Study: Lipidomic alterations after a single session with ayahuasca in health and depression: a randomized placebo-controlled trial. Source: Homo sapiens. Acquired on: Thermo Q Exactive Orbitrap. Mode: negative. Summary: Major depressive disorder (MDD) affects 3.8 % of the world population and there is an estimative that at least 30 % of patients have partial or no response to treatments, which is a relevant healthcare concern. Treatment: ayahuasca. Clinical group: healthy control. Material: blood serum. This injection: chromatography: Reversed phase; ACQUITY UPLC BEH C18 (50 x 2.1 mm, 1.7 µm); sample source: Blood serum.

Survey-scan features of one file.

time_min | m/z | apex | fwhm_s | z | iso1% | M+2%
3.86 | 257.1030 | 7.6e4 | 38 | - | - | -
3.87 | 426.8528 | 8.8e4 | 23 | - | - | -
3.88 | 385.9704 | 1.4e5 | 125 | - | - | -
3.88 | 418.9130 | 6.6e4 | 34 | - | - | -
3.88 | 471.8827 | 6.5e4 | 7 | - | - | -
3.89 | 141.0112 | 2.2e5 | 12 | - | - | -
3.91 | 467.3121 | 2.2e5 | 12 | - | - | -
3.91 | 140.9129 | 9.8e4 | 86 | - | - | -
3.92 | 376.8913 | 8.5e4 | 57 | - | - | -
3.92 | 149.0607 | 7.0e4 | 46 | - | - | -
3.92 | 334.9928 | 7.0e4 | 7 | - | - | -
3.93 | 270.2523 | 7.7e4 | 10 | - | - | -
3.93 | 358.9509 | 7.4e4 | 19 | - | - | -
3.93 | 282.2523 | 6.6e4 | 5 | - | - | -
3.93 | 339.2902 | 6.4e4 | 10 | - | - | -
3.94 | 413.2218 | 2.4e5 | 7 | - | - | -
3.94 | 146.9598 | 1.2e5 | 9 | - | - | -
3.94 | 211.9313 | 8.9e4 | 118 | - | - | -
3.94 | 431.2285 | 6.4e4 | 21 | - | - | -
3.95 | 173.1043 | 7.7e4 | 33 | - | - | -
3.95 | 468.8366 | 6.9e4 | 20 | - | - | -
3.97 | 412.8739 | 1.2e5 | 96 | - | - | -
3.98 | 452.8734 | 6.7e4 | 15 | - | - | -
3.98 | 436.8581 | 6.6e4 | 26 | - | - | -
3.98 | 142.9098 | 6.5e4 | 12 | - | - | -
3.99 | 352.9486 | 1.0e5 | 14 | - | - | -
3.99 | 141.0627 | 9.3e4 | 7 | - | - | -
3.99 | 494.8278 | 8.9e4 | 37 | - | - | -
3.99 | 214.9687 | 7.1e4 | 5 | - | - | -
3.99 | 303.1450 | 6.7e4 | 12 | - | - | -
4.00 | 332.8839 | 1.0e5 | 69 | - | - | -
4.00 | 444.8638 | 6.6e4 | 29 | - | - | -
4.02 | 216.9889 | 1.2e5 | 8 | - | - | -
4.02 | 125.9001 | 9.9e4 | 15 | - | - | -
4.02 | 357.1918 | 7.7e4 | 39 | - | - | -
4.02 | 470.8285 | 6.5e4 | 18 | - | - | -
4.03 | 274.9623 | 7.7e4 | 18 | - | - | -
4.03 | 272.9229 | 6.6e4 | 7 | - | - | -
4.04 | 216.9182 | 1.3e5 | 40 | - | - | -
4.04 | 156.9515 | 7.3e4 | 26 | - | - | -
4.04 | 315.9354 | 6.6e4 | 8 | - | - | -
4.05 | 512.8386 | 1.0e5 | 16 | - | - | -
4.05 | 223.0283 | 7.6e4 | 7 | - | - | -
4.05 | 403.1969 | 6.5e4 | 8 | - | - | -
4.05 | 358.9514 | 6.4e4 | 7 | - | - | -
4.06 | 217.0177 | 1.1e5 | 5 | - | - | -
4.06 | 216.9857 | 8.0e4 | 10 | - | - | -
4.06 | 229.0446 | 7.6e4 | 49 | - | - | -
4.06 | 141.0076 | 7.5e4 | 7 | - | - | -
4.08 | 131.0614 | 7.4e4 | 58 | - | - | -
4.08 | 396.8765 | 6.6e4 | 24 | - | - | -
4.09 | 217.0140 | 2.8e5 | 34 | - | - | -
4.09 | 286.9509 | 8.2e4 | 129 | - | - | -
4.10 | 125.8997 | 8.3e4 | 10 | - | - | -
4.11 | 157.0355 | 7.3e4 | 29 | - | - | -
4.11 | 171.0664 | 7.1e4 | 27 | - | - | -
4.11 | 197.1184 | 6.9e4 | 8 | - | - | -
4.11 | 291.0075 | 6.5e4 | 5 | - | - | -
4.13 | 146.9601 | 1.3e5 | 21 | - | - | -
4.13 | 127.0765 | 7.5e4 | 35 | - | - | -
4.13 | 136.9359 | 6.4e4 | 38 | - | - | -
4.14 | 572.8049 | 1.2e5 | 41 | - | - | -
4.14 | 418.9672 | 6.3e4 | 7 | - | - | -
4.17 | 318.0367 | 9.4e4 | 38 | - | - | -
4.17 | 240.9454 | 9.1e4 | 20 | - | - | -
4.17 | 287.1502 | 6.2e4 | 9 | - | - | -
4.19 | 217.0176 | 1.1e5 | 12 | - | - | -
4.19 | 316.9248 | 9.6e4 | 34 | - | - | -
4.19 | 157.9941 | 6.4e4 | 32 | - | - | -
4.19 | 172.9656 | 6.4e4 | 18 | - | - | -
4.20 | 319.0338 | 6.8e4 | 18 | - | - | -
4.21 | 139.0231 | 7.4e4 | 8 | - | - | -
4.24 | 141.0113 | 2.6e5 | 28 | - | - | -
4.24 | 358.9517 | 6.4e4 | 5 | - | - | -
4.25 | 190.8946 | 1.2e5 | 208 | - | - | -
4.25 | 470.8852 | 6.8e4 | 12 | - | - | -
4.29 | 125.9001 | 1.2e5 | 16 | - | - | -
4.29 | 435.8610 | 9.7e4 | 68 | - | - | -
4.30 | 307.9931 | 2.3e5 | 182 | - | - | -
4.31 | 141.0124 | 2.1e5 | 4 | - | - | -
4.31 | 127.0765 | 7.3e4 | 56 | - | - | -
4.31 | 406.2887 | 7.0e4 | 31 | - | - | -
4.32 | 330.9560 | 1.2e5 | 21 | - | - | -
4.32 | 173.0456 | 8.2e4 | 16 | - | - | -
4.32 | 157.0505 | 7.4e4 | 96 | - | - | -
4.32 | 254.9068 | 7.3e4 | 8 | - | - | -
4.32 | 231.0873 | 7.1e4 | 75 | - | - | -
4.32 | 136.8630 | 7.1e4 | 28 | - | - | -
4.33 | 418.9677 | 6.6e4 | 12 | - | - | -
4.35 | 240.9453 | 6.6e4 | 13 | - | - | -
4.35 | 327.2540 | 6.4e4 | 10 | - | - | -
4.36 | 415.2337 | 7.6e4 | 33 | - | - | -
4.36 | 283.1916 | 6.4e4 | 27 | - | - | -
4.36 | 274.9622 | 6.4e4 | 13 | - | - | -
4.37 | 331.2643 | 7.6e4 | 6 | - | - | -
4.37 | 270.2523 | 6.6e4 | 16 | - | - | -
4.37 | 550.8392 | 6.5e4 | 10 | - | - | -
4.38 | 439.2377 | 2.5e5 | 7 | - | - | -
4.38 | 141.0222 | 2.4e5 | 12 | - | - | -
4.38 | 445.2553 | 1.0e5 | 5 | - | - | -
4.38 | 253.1444 | 9.8e4 | 24 | - | - | -
4.38 | 194.9400 | 7.6e4 | 82 | - | - | -
4.40 | 521.2389 | 1.4e5 | 7 | - | - | -
4.40 | 534.8204 | 7.7e4 | 15 | - | - | -
4.40 | 431.2285 | 7.4e4 | 29 | - | - | -
4.40 | 419.2833 | 6.5e4 | 5 | - | - | -
4.41 | 452.2782 | 1.4e5 | 6 | - | - | -
4.41 | 355.0106 | 1.1e5 | 41 | - | - | -
4.41 | 299.1498 | 8.8e4 | 39 | - | - | -
4.41 | 142.9098 | 7.4e4 | 13 | - | - | -
4.41 | 221.8004 | 6.3e4 | 24 | - | - | -
4.42 | 141.0113 | 2.6e5 | 20 | - | - | -
4.42 | 145.0982 | 7.4e4 | 28 | - | - | -
4.43 | 169.0170 | 6.8e4 | 46 | - | - | -
4.44 | 357.1920 | 7.2e4 | 25 | - | - | -
4.47 | 229.1443 | 7.1e4 | 50 | - | - | -
4.49 | 146.9598 | 1.3e5 | 9 | - | - | -
4.49 | 186.1136 | 7.8e4 | 71 | - | - | -
4.49 | 154.9444 | 7.8e4 | 6 | - | - | -
4.51 | 468.8370 | 6.6e4 | 7 | - | - | -
4.53 | 217.0135 | 2.2e5 | 9 | - | - | -
4.53 | 378.0584 | 6.4e4 | 6 | - | - | -
4.56 | 125.9001 | 1.2e5 | 19 | - | - | -
4.56 | 376.8914 | 7.2e4 | 23 | - | - | -
4.57 | 141.0610 | 1.3e5 | 27 | - | - | -
4.57 | 146.9708 | 1.1e5 | 64 | - | - | -
4.57 | 136.0166 | 6.8e4 | 33 | - | - | -
4.57 | 147.0133 | 6.6e4 | 107 | - | - | -
4.58 | 146.9603 | 1.4e5 | 29 | - | - | -
4.58 | 173.0454 | 7.5e4 | 33 | - | - | -
4.58 | 448.8462 | 6.4e4 | 9 | - | - | -
4.59 | 140.9737 | 9.0e4 | 4 | - | - | -
4.59 | 290.9060 | 8.0e4 | 68 | - | - | -
4.59 | 216.9204 | 7.6e4 | 4 | - | - | -
4.59 | 508.8127 | 7.0e4 | 20 | - | - | -
4.60 | 418.9130 | 8.2e4 | 80 | - | - | -
4.60 | 257.1031 | 6.7e4 | 23 | - | - | -
4.60 | 381.3375 | 6.3e4 | 15 | - | - | -
4.62 | 363.2520 | 8.1e4 | 5 | - | - | -
4.62 | 171.0664 | 6.7e4 | 34 | - | - | -
4.62 | 387.2026 | 6.3e4 | 19 | - | - | -
4.63 | 216.9944 | 1.8e5 | 6 | - | - | -
4.63 | 375.1662 | 8.0e4 | 32 | - | - | -
4.63 | 149.0607 | 7.3e4 | 59 | - | - | -
4.63 | 153.0921 | 7.2e4 | 41 | - | - | -
4.63 | 358.9464 | 7.1e4 | 10 | - | - | -
4.63 | 146.9184 | 6.5e4 | 36 | - | - | -
4.63 | 183.0047 | 6.4e4 | 49 | - | - | -
4.64 | 129.0194 | 8.8e4 | 68 | - | - | -
4.64 | 345.1554 | 7.8e4 | 46 | - | - | -
4.65 | 141.0226 | 2.3e5 | 11 | - | - | -
4.65 | 217.0135 | 2.2e5 | 7 | - | - | -
4.65 | 478.2940 | 1.6e5 | 7 | - | - | -
4.65 | 213.1135 | 6.6e4 | 18 | - | - | -
4.65 | 550.8397 | 6.3e4 | 13 | - | - | -
4.67 | 141.0111 | 2.4e5 | 13 | - | - | -
4.67 | 261.1345 | 6.9e4 | 10 | - | - | -
4.68 | 149.0094 | 6.4e4 | 13 | - | - | -
4.69 | 251.1483 | 8.4e4 | 41 | - | - | -
4.69 | 490.2500 | 7.8e4 | 16 | - | - | -
4.70 | 113.0609 | 9.3e4 | 7 | - | - | -
4.73 | 141.0224 | 2.4e5 | 16 | - | - | -
4.73 | 217.0138 | 2.4e5 | 5 | - | - | -
4.73 | 161.0455 | 8.0e4 | 121 | - | - | -
4.73 | 141.0072 | 7.3e4 | 9 | - | - | -
4.73 | 624.2363 | 6.8e4 | 18 | - | - | -
4.74 | 259.1188 | 8.1e4 | 26 | - | - | -
4.75 | 146.9601 | 1.3e5 | 19 | - | - | -
4.75 | 140.9721 | 1.3e5 | 32 | - | - | -
4.75 | 136.8631 | 8.2e4 | 35 | - | - | -
4.75 | 301.0777 | 6.7e4 | 59 | - | - | -
4.75 | 145.0983 | 6.7e4 | 12 | - | - | -
4.75 | 254.9065 | 6.6e4 | 3 | - | - | -
4.76 | 189.0073 | 7.8e4 | 10 | - | - | -
4.76 | 249.1497 | 6.8e4 | 29 | - | - | -
4.76 | 424.8563 | 6.5e4 | 17 | - | - | -
4.78 | 125.0432 | 9.4e4 | 139 | - | - | -
4.78 | 375.2934 | 6.9e4 | 8 | - | - | -
4.79 | 307.2642 | 1.6e5 | 7 | - | - | -
4.79 | 217.0175 | 1.1e5 | 6 | - | - | -
4.79 | 127.9965 | 8.3e4 | 104 | - | - | -
4.80 | 816.5767 | 3.2e5 | 94 | - | - | -
4.80 | 369.3009 | 6.4e4 | 15 | - | - | -
4.81 | 157.0356 | 6.8e4 | 47 | - | - | -
4.81 | 286.9509 | 6.5e4 | 5 | - | - | -
4.81 | 457.9982 | 6.4e4 | 21 | - | - | -
4.84 | 459.2603 | 6.7e4 | 28 | - | - | -
4.85 | 306.0267 | 7.1e4 | 24 | - | - | -
4.85 | 142.9098 | 6.8e4 | 16 | - | - | -
4.85 | 197.0820 | 6.7e4 | 7 | - | - | -
4.86 | 146.9603 | 1.4e5 | 23 | - | - | -
4.86 | 496.3130 | 7.9e4 | 4 | - | - | -
4.86 | 172.1060 | 7.0e4 | 28 | - | - | -
4.88 | 465.2729 | 1.0e5 | 7 | - | - | -
4.88 | 157.9942 | 6.9e4 | 38 | - | - | -
4.88 | 334.9930 | 6.6e4 | 21 | - | - | -
4.88 | 291.0076 | 6.4e4 | 19 | - | - | -
4.89 | 293.9454 | 7.9e4 | 35 | - | - | -
4.90 | 626.3465 | 6.6e4 | 8 | - | - | -
4.92 | 141.0222 | 2.4e5 | 21 | - | - | -
4.92 | 225.1133 | 7.8e4 | 30 | - | - | -
4.92 | 433.2082 | 6.8e4 | 4 | - | - | -
4.92 | 211.9313 | 6.7e4 | 31 | - | - | -
4.92 | 274.9623 | 6.4e4 | 35 | - | - | -
4.94 | 217.0128 | 2.5e5 | 23 | - | - | -
4.94 | 463.0124 | 2.0e5 | 196 | - | - | -
4.94 | 294.1794 | 7.9e4 | 4 | - | - | -
4.94 | 259.1553 | 7.6e4 | 32 | - | - | -
4.94 | 453.2886 | 6.5e4 | 9 | - | - | -
4.94 | 227.0925 | 6.4e4 | 13 | - | - | -
4.95 | 301.1295 | 6.5e4 | 17 | - | - | -
4.96 | 624.2364 | 8.0e4 | 17 | - | - | -
4.96 | 183.0047 | 6.5e4 | 7 | - | - | -
4.96 | 415.2334 | 6.3e4 | 13 | - | - | -
4.97 | 141.0112 | 2.3e5 | 13 | - | - | -
4.99 | 327.1807 | 9.9e4 | 92 | - | - | -
4.99 | 496.3131 | 8.5e4 | 7 | - | - | -
4.99 | 255.1238 | 7.4e4 | 32 | - | - | -
5.00 | 229.1443 | 7.4e4 | 85 | - | - | -
5.00 | 371.1705 | 7.2e4 | 34 | - | - | -
5.00 | 116.0798 | 7.0e4 | 36 | - | - | -
5.00 | 389.0764 | 6.8e4 | 37 | - | - | -
5.00 | 225.1495 | 6.6e4 | 25 | - | - | -
5.02 | 283.1917 | 7.9e4 | 20 | - | - | -
5.02 | 331.1763 | 7.2e4 | 14 | - | - | -
5.02 | 379.2520 | 7.0e4 | 15 | - | - | -
5.02 | 391.3161 | 6.6e4 | 10 | - | - | -
5.04 | 280.2364 | 1.0e5 | 56 | - | - | -
5.04 | 407.2652 | 8.1e4 | 38 | - | - | -
5.04 | 165.0408 | 7.3e4 | 53 | - | - | -
5.05 | 141.0112 | 2.4e5 | 7 | - | - | -
5.05 | 146.9602 | 1.2e5 | 24 | - | - | -
5.05 | 142.9097 | 7.0e4 | 16 | - | - | -
5.06 | 470.2605 | 9.6e4 | 44 | - | - | -
5.06 | 361.1868 | 7.8e4 | 13 | - | - | -
5.06 | 275.0263 | 7.5e4 | 47 | - | - | -
5.06 | 543.2293 | 7.0e4 | 10 | - | - | -
5.06 | 327.2540 | 6.7e4 | 26 | - | - | -
5.07 | 139.0231 | 8.6e4 | 34 | - | - | -
5.07 | 213.0769 | 6.8e4 | 10 | - | - | -
5.07 | 139.0765 | 6.8e4 | 10 | - | - | -
5.07 | 298.2469 | 6.8e4 | 34 | - | - | -
5.08 | 197.9631 | 1.7e5 | 72 | - | - | -
5.08 | 129.0194 | 7.2e4 | 13 | - | - | -
5.08 | 206.9804 | 7.1e4 | 13 | - | - | -
5.08 | 306.0265 | 6.8e4 | 7 | - | - | -
5.08 | 216.9858 | 6.7e4 | 5 | - | - | -
5.10 | 215.1652 | 8.8e4 | 53 | - | - | -
5.11 | 217.0139 | 2.8e5 | 16 | - | - | -
5.11 | 141.0221 | 2.8e5 | 53 | - | - | -
5.11 | 457.9981 | 9.1e4 | 4 | - | - | -
5.11 | 243.1601 | 7.7e4 | 35 | - | - | -
5.11 | 415.1975 | 6.4e4 | 7 | - | - | -
5.12 | 552.3306 | 1.3e5 | 12 | - | - | -
5.12 | 257.2395 | 9.7e4 | 13 | - | - | -
5.13 | 578.3464 | 1.5e5 | 9 | 1 | 43 | -
5.13 | 614.9843 | 8.7e4 | 40 | - | - | -
5.13 | 169.0170 | 7.5e4 | 16 | - | - | -
5.15 | 230.0281 | 7.6e4 | 16 | - | - | -
5.15 | 225.1133 | 7.3e4 | 10 | - | - | -
5.15 | 227.0923 | 7.3e4 | 13 | - | - | -
5.15 | 375.2025 | 6.3e4 | 20 | - | - | -
5.16 | 141.0616 | 1.3e5 | 32 | - | - | -
5.16 | 111.0200 | 8.9e4 | 72 | - | - | -
5.16 | 496.3129 | 7.8e4 | 8 | - | - | -
5.16 | 147.0135 | 6.3e4 | 44 | - | - | -
5.17 | 375.1850 | 4.0e5 | 7 | 1 | 28 | 18
5.17 | 428.9151 | 6.8e4 | 21 | - | - | -
5.18 | 125.9001 | 1.1e5 | 13 | - | - | -
5.18 | 285.2709 | 9.3e4 | 7 | - | - | -
5.18 | 165.0407 | 7.1e4 | 4 | - | - | -
5.18 | 357.1918 | 6.8e4 | 10 | - | - | -
5.18 | 353.9288 | 6.6e4 | 11 | - | - | -
5.20 | 216.9162 | 1.2e5 | 19 | - | - | -
5.20 | 358.9464 | 6.5e4 | 15 | - | - | -
5.21 | 365.2463 | 2.5e5 | 5 | - | - | -
5.21 | 217.0171 | 1.1e5 | 11 | - | - | -
5.21 | 375.2751 | 8.7e4 | 4 | - | - | -
5.21 | 175.0975 | 8.1e4 | 233 | - | - | -
5.21 | 431.2285 | 8.1e4 | 20 | - | - | -
5.21 | 229.0448 | 7.2e4 | 50 | - | - | -
5.21 | 508.8125 | 6.6e4 | 24 | - | - | -
5.22 | 437.2761 | 1.2e5 | 122 | - | - | -
5.22 | 131.0615 | 8.1e4 | 27 | - | - | -
5.23 | 295.2641 | 1.1e5 | 10 | - | - | -
5.23 | 316.9249 | 6.5e4 | 4 | - | - | -
5.24 | 445.2433 | 7.1e4 | 7 | - | - | -
5.24 | 294.1792 | 6.7e4 | 4 | - | - | -
5.24 | 183.0330 | 6.4e4 | 10 | - | - | -
5.24 | 412.8738 | 6.3e4 | 16 | - | - | -
5.26 | 465.3418 | 1.3e5 | 42 | - | - | -
5.26 | 318.0366 | 9.7e4 | 38 | - | - | -
5.27 | 472.9168 | 6.5e4 | 14 | - | - | -
5.28 | 364.9282 | 8.6e4 | 21 | - | - | -
5.29 | 217.0131 | 2.8e5 | 7 | - | - | -
5.29 | 213.1135 | 8.3e4 | 27 | - | - | -
5.29 | 183.0047 | 7.2e4 | 20 | - | - | -
5.31 | 146.9602 | 1.3e5 | 24 | - | - | -
5.31 | 276.9314 | 8.6e4 | 62 | - | - | -
5.32 | 173.0819 | 1.2e5 | 38 | - | - | -
5.32 | 303.1449 | 7.1e4 | 17 | - | - | -
5.32 | 347.8780 | 6.7e4 | 9 | - | - | -
5.32 | 127.0764 | 6.6e4 | 9 | - | - | -
5.32 | 172.1060 | 6.3e4 | 11 | - | - | -
5.33 | 171.0663 | 8.3e4 | 39 | - | - | -
5.33 | 257.1031 | 7.7e4 | 77 | - | - | -
5.33 | 435.8612 | 6.6e4 | 9 | - | - | -
5.34 | 224.0233 | 1.1e5 | 26 | - | - | -
5.34 | 149.0093 | 7.5e4 | 4 | - | - | -
5.34 | 237.9507 | 7.2e4 | 17 | - | - | -
5.34 | 465.3349 | 7.1e4 | 17 | - | - | -
5.34 | 403.1968 | 7.0e4 | 5 | - | - | -
5.36 | 255.1239 | 7.4e4 | 14 | - | - | -
5.37 | 217.0137 | 2.6e5 | 10 | - | - | -
5.37 | 140.9725 | 1.3e5 | 27 | - | - | -
5.38 | 572.8047 | 7.4e4 | 11 | - | - | -
5.38 | 173.0454 | 6.8e4 | 29 | - | - | -
5.39 | 217.0858 | 1.1e5 | 13 | - | - | -
5.39 | 219.9992 | 7.7e4 | 5 | - | - | -
5.39 | 245.1030 | 7.5e4 | 14 | - | - | -
5.40 | 616.3259 | 8.1e4 | 38 | - | - | -
5.40 | 300.9120 | 7.5e4 | 6 | - | - | -
5.40 | 157.9942 | 6.5e4 | 4 | - | - | -
5.40 | 229.1079 | 6.5e4 | 23 | - | - | -
5.42 | 115.9207 | 2.5e5 | 18 | - | - | -
5.42 | 389.0910 | 1.1e5 | 6 | - | - | -
5.42 | 145.0870 | 9.1e4 | 30 | - | - | -
5.42 | 327.2542 | 8.5e4 | 15 | - | - | -
5.42 | 375.2930 | 8.3e4 | 20 | - | - | -
5.42 | 259.1189 | 7.9e4 | 60 | - | - | -
5.42 | 331.1764 | 7.7e4 | 20 | - | - | -
5.42 | 457.9986 | 7.6e4 | 3 | - | - | -
5.42 | 375.1662 | 7.2e4 | 28 | - | - | -
5.42 | 301.0776 | 7.1e4 | 16 | - | - | -
5.42 | 251.1482 | 6.4e4 | 13 | - | - | -
5.43 | 250.9815 | 3.8e5 | 74 | - | - | -
5.43 | 817.5795 | 1.6e5 | 30 | - | - | -
5.43 | 407.2651 | 9.4e4 | 31 | - | - | -
5.43 | 217.1081 | 8.4e4 | 78 | - | - | -
5.43 | 844.6072 | 7.4e4 | 7 | - | - | -
5.43 | 283.1914 | 6.9e4 | 17 | - | - | -
5.43 | 433.2081 | 6.8e4 | 18 | - | - | -
5.43 | 431.0296 | 6.8e4 | 4 | - | - | -
5.43 | 129.0193 | 6.7e4 | 12 | - | - | -
5.44 | 158.9754 | 3.7e5 | 8 | - | - | -
5.44 | 491.2445 | 2.9e5 | 6 | 1 | 25 | -
5.44 | 618.2989 | 2.9e5 | 6 | 1 | 47 | -
5.44 | 132.8679 | 2.6e5 | 59 | - | - | -
5.44 | 280.9741 | 2.2e5 | 42 | - | - | -
5.44 | 471.2820 | 2.1e5 | 4 | - | - | -
5.44 | 591.2799 | 2.1e5 | 5 | 1 | 30 | 62
5.44 | 490.2503 | 2.0e5 | 6 | - | - | -
5.44 | 513.3024 | 1.7e5 | 5 | - | - | -
5.44 | 134.8651 | 1.6e5 | 22 | - | - | -
5.44 | 389.4958 | 1.5e5 | 5 | - | - | -
5.44 | 389.0785 | 1.3e5 | 6 | - | - | -
5.44 | 265.1479 | 1.3e5 | 13 | - | - | -
5.44 | 531.2844 | 9.7e4 | 7 | - | - | -
5.44 | 357.1920 | 9.7e4 | 18 | - | - | -
5.44 | 387.2027 | 9.0e4 | 17 | - | - | -
5.44 | 301.1657 | 8.3e4 | 26 | - | - | -
5.44 | 188.9718 | 6.8e4 | 32 | - | - | -
5.44 | 298.2467 | 6.7e4 | 18 | - | - | -
5.44 | 231.0873 | 6.6e4 | 10 | - | - | -
5.44 | 139.0070 | 6.3e4 | 34 | - | - | -
5.45 | 141.0112 | 2.5e5 | 27 | - | - | -
5.45 | 392.2655 | 1.8e5 | 4 | - | - | -
5.45 | 217.0881 | 1.4e5 | 27 | - | - | -
5.45 | 401.2178 | 1.2e5 | 12 | - | - | -
5.45 | 445.2575 | 1.1e5 | 5 | - | - | -
5.45 | 381.3374 | 9.1e4 | 88 | - | - | -
5.45 | 329.1607 | 8.9e4 | 20 | - | - | -
5.45 | 246.9942 | 8.8e4 | 97 | - | - | -
5.45 | 136.8630 | 7.7e4 | 14 | - | - | -
5.45 | 299.1866 | 6.5e4 | 9 | - | - | -
5.45 | 182.9886 | 6.3e4 | 6 | - | - | -
5.45 | 222.9764 | 6.2e4 | 16 | - | - | -
5.47 | 221.9994 | 8.7e4 | 55 | - | - | -
5.47 | 299.1498 | 8.2e4 | 31 | - | - | -
5.47 | 165.0556 | 7.7e4 | 4 | - | - | -
5.47 | 343.1762 | 7.7e4 | 24 | - | - | -
5.47 | 279.0390 | 7.1e4 | 16 | - | - | -
5.47 | 413.2205 | 6.5e4 | 18 | - | - | -
5.48 | 267.2331 | 1.4e5 | 62 | - | - | -
5.48 | 117.0558 | 8.8e4 | 53 | - | - | -
5.49 | 442.9798 | 1.3e5 | 14 | - | - | -
5.49 | 317.1605 | 1.1e5 | 71 | - | - | -
5.49 | 274.9622 | 9.6e4 | 103 | - | - | -
5.49 | 406.9357 | 7.3e4 | 6 | - | - | -
5.49 | 211.9313 | 6.4e4 | 10 | - | - | -
5.50 | 249.1498 | 7.8e4 | 24 | - | - | -
5.50 | 175.0975 | 7.5e4 | 22 | - | - | -
5.50 | 333.1558 | 6.9e4 | 17 | - | - | -
5.52 | 217.0128 | 2.5e5 | 16 | - | - | -
5.53 | 248.0799 | 1.1e5 | 12 | - | - | -
5.54 | 216.9158 | 1.1e5 | 7 | - | - | -
5.55 | 217.0903 | 1.1e5 | 6 | - | - | -
5.55 | 141.0629 | 1.0e5 | 7 | - | - | -
5.55 | 433.9553 | 9.5e4 | 117 | - | - | -
5.55 | 127.0765 | 6.6e4 | 7 | - | - | -
